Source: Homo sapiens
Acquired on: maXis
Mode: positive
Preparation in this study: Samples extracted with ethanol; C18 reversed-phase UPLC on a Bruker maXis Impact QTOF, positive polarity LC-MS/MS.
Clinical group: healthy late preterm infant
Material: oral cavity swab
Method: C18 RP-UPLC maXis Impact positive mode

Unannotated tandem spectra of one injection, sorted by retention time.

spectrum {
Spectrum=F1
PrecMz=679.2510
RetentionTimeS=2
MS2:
337.1060=53
338.1072=5
365.1366=100
366.1411=24
}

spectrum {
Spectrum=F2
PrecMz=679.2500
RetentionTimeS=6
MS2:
337.1051=50
338.1104=12
365.1352=100
366.1430=20
}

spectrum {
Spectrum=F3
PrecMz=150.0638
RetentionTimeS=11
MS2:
77.0384=24
95.0494=47
99.0033=5
105.0345=100
106.0487=7
}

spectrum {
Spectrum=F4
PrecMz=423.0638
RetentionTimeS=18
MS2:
80.9476=10
161.0288=6
177.0051=4
185.0364=6
203.0520=16
219.0201=4
221.0526=4
245.0638=13
259.0259=11
365.1057=100
366.1084=8
}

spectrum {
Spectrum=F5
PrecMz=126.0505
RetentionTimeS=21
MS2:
80.0491=17
81.0569=10
83.0366=100
84.0405=8
94.0656=12
96.0806=7
105.0457=5
106.0652=5
110.0272=4
111.0306=46
112.0381=4
123.0677=10
124.0754=87
}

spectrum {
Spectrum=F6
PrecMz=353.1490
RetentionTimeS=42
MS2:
115.0073=8
133.0174=20
149.0117=7
151.0289=7
171.0337=7
173.0496=9
189.0432=24
191.0595=58
207.0544=26
209.0708=81
219.0547=90
237.0650=100
238.0692=10
307.1432=7
}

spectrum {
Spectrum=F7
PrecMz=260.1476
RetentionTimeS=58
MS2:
107.0858=6
118.0470=26
125.0971=13
127.0518=19
143.1071=6
144.0629=21
151.0720=6
162.0815=10
171.0869=100
180.0920=63
199.0642=23
217.0762=63
218.0791=7
235.0878=11
}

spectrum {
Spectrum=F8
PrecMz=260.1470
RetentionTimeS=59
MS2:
109.0427=7
118.0473=24
125.0965=10
127.0521=19
143.1087=7
144.0629=24
151.0716=10
162.0819=13
171.0867=100
180.0918=71
191.0598=7
199.0652=28
217.0761=71
235.0859=12
}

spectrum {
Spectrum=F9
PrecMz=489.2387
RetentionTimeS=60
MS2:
180.0917=4
187.0271=14
199.0691=6
205.0391=25
217.0763=21
223.0488=9
233.0452=5
235.0889=9
298.0859=5
311.1192=40
313.1316=5
329.1284=100
330.1316=17
331.1320=5
}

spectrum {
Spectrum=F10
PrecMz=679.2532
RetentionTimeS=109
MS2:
337.1061=51
338.1094=13
365.0781=4
365.1383=100
366.1425=22
}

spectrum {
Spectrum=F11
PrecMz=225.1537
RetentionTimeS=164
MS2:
95.0607=6
96.0692=32
105.0334=7
109.0774=14
167.0373=4
179.1555=39
207.1516=100
208.1575=10
}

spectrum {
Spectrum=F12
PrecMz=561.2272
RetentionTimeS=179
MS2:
213.0455=7
231.0568=36
249.0673=74
250.0716=7
387.1370=100
388.1407=18
405.1472=7
}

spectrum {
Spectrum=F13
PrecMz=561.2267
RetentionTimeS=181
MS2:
213.0463=9
231.0570=39
249.0705=93
250.0724=8
251.1280=7
277.0721=16
305.0984=7
309.1321=7
335.1480=7
337.1098=100
338.1124=13
387.1372=56
388.1435=9
389.1495=8
}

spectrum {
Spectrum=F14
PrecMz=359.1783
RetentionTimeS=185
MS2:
105.0345=89
106.0372=9
161.0613=8
163.0782=100
164.0809=12
189.0902=8
199.0643=11
215.0628=20
217.0773=49
218.0803=10
233.0732=38
234.0775=7
235.0881=82
236.0905=8
}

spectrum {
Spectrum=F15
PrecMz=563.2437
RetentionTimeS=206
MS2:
245.0726=10
247.0977=11
263.0836=22
267.1606=10
301.0996=30
319.1105=100
320.1138=14
321.1324=5
337.1102=7
563.2444=6
}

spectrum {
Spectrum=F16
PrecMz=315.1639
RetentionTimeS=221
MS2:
105.0349=35
105.0708=9
107.0505=100
108.0532=7
133.0668=68
134.0707=7
149.0619=81
150.0659=6
215.0266=5
}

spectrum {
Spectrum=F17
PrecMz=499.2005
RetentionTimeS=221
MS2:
107.0509=13
149.0617=29
197.0166=31
215.0268=50
216.0312=16
230.0753=13
233.0838=26
267.0584=50
268.0615=12
285.0681=100
286.0717=29
291.1240=14
305.0301=38
499.2010=96
}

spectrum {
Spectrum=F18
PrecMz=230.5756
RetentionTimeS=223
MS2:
77.0397=6
95.0501=11
105.0352=100
106.0386=11
149.0620=56
150.0657=8
160.9938=9
179.0049=19
197.0154=39
215.0260=63
216.0303=4
}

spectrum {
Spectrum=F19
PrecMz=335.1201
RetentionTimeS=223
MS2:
105.0349=92
145.0198=7
149.0623=21
160.9940=9
163.0306=23
179.0046=20
181.0414=17
197.0154=39
207.0573=15
215.0263=67
225.0683=10
230.0740=100
267.0584=35
285.0692=58
}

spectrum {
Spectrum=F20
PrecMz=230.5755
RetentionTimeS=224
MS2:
77.0393=9
95.0503=14
105.0352=100
106.0385=11
149.0619=54
150.0651=9
160.9941=11
163.0311=8
179.0045=28
197.0152=50
198.0187=5
215.0263=86
216.0296=7
}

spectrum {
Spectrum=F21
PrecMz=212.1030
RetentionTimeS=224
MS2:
77.0396=6
95.0502=11
105.0352=100
106.0385=9
149.0620=47
150.0653=5
}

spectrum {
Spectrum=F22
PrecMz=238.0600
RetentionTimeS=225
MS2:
91.0548=8
95.0493=15
105.0349=100
105.0711=8
133.1016=16
148.9894=8
149.0619=28
150.9852=45
168.9967=23
195.0130=7
197.0143=9
212.9869=17
215.0262=10
231.0004=8
}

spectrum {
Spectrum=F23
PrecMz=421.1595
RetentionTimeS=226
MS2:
105.0343=21
149.0616=100
150.0655=11
211.0688=6
211.0994=18
215.0257=5
229.0778=19
247.0886=61
248.0926=5
421.1575=9
}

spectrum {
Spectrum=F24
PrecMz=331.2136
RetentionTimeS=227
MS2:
105.0349=22
149.0615=52
150.0652=6
179.0024=2
181.0425=3
197.0169=4
215.0273=6
230.0753=4
267.0598=2
285.0675=5
301.1017=2
329.1980=8
331.2128=100
}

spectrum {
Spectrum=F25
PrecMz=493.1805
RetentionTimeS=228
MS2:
151.0415=5
233.0840=7
257.1095=5
267.0587=7
267.1256=8
275.1192=4
281.1767=5
283.0907=13
285.0676=11
301.1003=100
302.1028=11
303.0342=6
319.1103=30
320.1151=6
}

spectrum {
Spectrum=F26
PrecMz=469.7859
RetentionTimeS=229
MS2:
80.0560=24
89.0610=67
133.0882=92
144.0787=21
149.0626=16
177.1164=48
218.1003=17
233.0802=58
261.1119=43
277.1020=18
285.0657=20
447.2383=23
467.2680=100
468.2753=22
}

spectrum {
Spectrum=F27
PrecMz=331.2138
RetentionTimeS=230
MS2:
105.0343=29
137.0629=5
149.0617=100
149.0975=5
150.0653=9
153.0932=7
215.0249=9
230.0740=8
285.0661=5
329.1997=7
331.2120=36
}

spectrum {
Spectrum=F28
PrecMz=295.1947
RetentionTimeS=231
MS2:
93.0684=5
105.0353=12
125.0602=4
135.0824=6
149.0638=4
153.0936=4
160.9940=13
179.0040=26
197.0155=51
215.0261=100
216.0291=9
233.0373=8
267.0560=5
285.0636=7
}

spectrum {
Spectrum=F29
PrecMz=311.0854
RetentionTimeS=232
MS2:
92.0504=22
108.0456=38
154.0634=11
155.0710=8
156.0138=40
156.0791=100
157.0817=7
173.0609=8
218.0262=7
230.0833=5
245.1067=11
311.0849=15
}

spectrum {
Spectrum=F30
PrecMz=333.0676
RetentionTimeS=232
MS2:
105.0345=36
149.0620=100
150.0651=8
197.0147=10
209.0715=6
215.0267=23
267.0587=5
285.0706=8
331.2117=5
333.0675=11
}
